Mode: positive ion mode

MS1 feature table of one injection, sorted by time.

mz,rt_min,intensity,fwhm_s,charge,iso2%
155.002,6.90,2.2e1,13,-,-
298.854,6.90,1.9e1,18,-,-
111.972,6.90,1.1e1,6,-,-
221.081,6.90,5.5e0,11,-,-
153.122,6.92,9.8e0,8,-,-
102.010,6.92,9.1e0,35,-,-
179.990,6.94,8.1e0,8,-,-
108.907,6.94,8.1e0,9,-,-
189.926,6.95,1.3e1,11,-,-
303.892,6.95,1.1e1,8,-,-
171.149,6.95,7.1e0,9,-,-
153.962,6.97,1.9e1,14,-,-
159.963,6.97,1.8e1,8,-,-
102.093,6.97,4.1e0,6,-,-
174.960,6.99,9.1e0,9,-,-
111.518,7.04,1.6e1,8,-,-
266.888,7.06,1.4e1,5,-,-
183.962,7.06,1.0e1,15,-,-
181.927,7.07,1.8e1,5,-,-
142.992,7.11,2.7e1,11,-,-
100.956,7.12,2.6e1,4,-,-
185.924,7.12,2.4e1,14,-,-
109.968,7.12,1.9e1,59,-,-
153.126,7.12,1.6e1,23,-,-
100.075,7.12,9.1e0,6,-,-
184.925,7.14,2.0e1,31,-,-
179.068,7.14,7.1e0,12,-,-
147.947,7.16,2.2e1,6,-,-
149.928,7.16,1.7e1,11,-,-
300.864,7.16,1.7e1,13,-,-
267.898,7.18,2.1e1,10,-,-
189.927,7.18,1.6e1,8,-,-
391.278,7.18,1.5e1,13,-,-
103.961,7.18,1.3e1,22,-,-
250.861,7.18,1.0e1,10,-,-
181.925,7.19,2.0e1,5,-,-
301.856,7.19,1.6e1,11,-,-
163.039,7.21,1.8e1,6,-,-
236.936,7.21,1.3e1,12,-,-
313.904,7.21,1.1e1,8,-,-
